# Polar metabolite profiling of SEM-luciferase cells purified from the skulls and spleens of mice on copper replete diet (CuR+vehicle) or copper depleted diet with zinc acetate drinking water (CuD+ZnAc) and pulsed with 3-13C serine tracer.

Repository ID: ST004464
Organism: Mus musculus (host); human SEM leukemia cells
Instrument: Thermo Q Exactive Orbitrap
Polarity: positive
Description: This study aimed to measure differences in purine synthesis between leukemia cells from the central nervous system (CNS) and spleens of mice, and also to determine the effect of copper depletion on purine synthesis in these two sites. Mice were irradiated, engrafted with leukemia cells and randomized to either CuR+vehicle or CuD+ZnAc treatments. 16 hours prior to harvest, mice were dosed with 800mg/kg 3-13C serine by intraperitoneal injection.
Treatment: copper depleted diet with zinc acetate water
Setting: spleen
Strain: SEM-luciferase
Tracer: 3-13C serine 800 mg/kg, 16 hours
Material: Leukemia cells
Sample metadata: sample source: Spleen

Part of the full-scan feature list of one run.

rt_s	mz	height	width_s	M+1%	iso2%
468	90.055	1.4e7	7	4	-
468	280.082	2.7e6	13	17	-
468	444.354	2.2e6	21	-	-
468	721.473	1.9e6	23	-	-
468	457.278	1.3e6	23	24	-
469	188.175	8.9e5	22	-	-
469	367.075	6.2e5	18	-	-
470	94.062	2.8e6	16	-	-
471	90.055	1.4e7	9	-	-
471	115.122	8.9e5	30	-	-
471	211.017	6.3e5	13	-	-
472	139.122	8.0e6	214	-	-
474	104.107	1.8e7	9	-	-
474	113.107	2.2e6	34	-	-
474	412.367	6.5e5	20	-	-
475	130.158	3.8e6	31	-	-
479	315.068	1.5e6	14	13	-
482	419.059	8.2e5	25	21	-
483	104.107	3.4e7	15	6	-
483	221.000	1.7e6	10	-	-
483	169.985	7.5e5	8	-	-
484	167.154	1.8e6	425	-	-
484	319.050	1.4e6	30	13	-
485	336.076	1.4e7	51	9	3
485	348.054	1.2e7	10	17	4
485	292.104	1.2e6	9	-	-
485	278.078	6.8e5	32	-	-
486	147.076	4.6e7	22	6	-
486	333.072	3.3e7	52	13	4
486	130.049	2.7e7	23	-	-
486	249.102	1.3e6	47	-	-
486	234.072	1.1e6	17	15	-
488	126.021	1.2e8	15	0	4
488	148.003	5.1e6	17	3	6
488	664.082	5.0e6	13	29	11
488	398.011	1.2e6	13	-	-
488	108.011	1.1e6	14	-	-
488	143.048	1.1e6	15	-	-
488	523.015	9.5e5	11	21	-
488	127.021	9.4e5	15	-	-
488	376.033	8.3e5	8	-	-
488	773.045	8.2e5	13	23	30
488	273.011	6.6e5	11	-	-
490	251.030	6.7e6	10	5	9
490	192.049	4.7e6	30	7	-
490	127.025	3.3e6	15	-	-
490	144.982	3.1e6	31	-	-
490	167.048	2.9e6	15	5	5
490	146.980	1.6e6	31	-	-
490	203.066	8.0e5	10	-	-
490	166.070	7.0e5	33	-	-
490	501.037	6.5e5	10	-	-
491	210.059	7.5e5	32	-	-
491	101.071	7.0e5	25	-	-
493	131.053	1.5e6	22	-	-
493	123.055	1.4e6	24	-	-
493	324.079	9.2e5	10	-	-
493	126.017	8.1e5	11	-	-
494	338.327	4.5e6	30	25	-
495	141.018	3.4e6	26	-	-
495	129.018	1.7e6	26	-	-
497	351.039	7.4e5	31	16	-
498	368.063	8.9e6	13	11	3
498	194.065	3.3e6	25	8	-
498	206.064	1.0e6	13	-	-
498	394.057	9.9e5	21	-	-
498	552.066	8.2e5	5	-	-
499	177.039	1.6e7	26	7	-
499	130.158	3.4e6	14	-	-
499	233.072	2.3e6	24	-	-
499	95.012	1.2e6	26	-	-
503	361.040	8.3e6	28	13	3
503	373.019	2.9e6	28	15	-
503	360.044	2.0e6	28	-	-
503	365.087	1.3e6	23	-	-
505	217.079	4.5e6	12	9	-
505	177.086	1.7e6	57	-	-
505	189.086	8.5e5	12	-	-
505	388.992	8.1e5	31	-	-
505	434.995	6.8e5	21	-	-
505	237.001	6.3e5	24	-	-
506	276.062	1.2e6	25	-	-
507	398.991	1.6e6	31	17	-
507	158.153	1.2e6	17	-	-
508	199.021	3.1e6	28	-	-
508	378.064	3.0e6	31	16	-
508	191.065	2.1e6	23	8	-
508	263.080	1.8e6	11	13	-
508	276.989	1.2e6	22	-	-
508	377.068	8.3e5	28	-	-
508	329.047	7.6e5	14	-	-
508	228.087	7.2e5	24	-	-
509	383.020	1.1e7	24	15	3
509	133.060	7.2e6	10	5	-
509	102.127	4.5e6	8	7	-
509	382.023	2.8e6	24	-	-
509	257.071	1.1e6	15	-	-
510	134.044	9.2e6	8	5	-
510	88.039	3.3e6	9	-	-
510	347.056	2.0e6	13	-	-
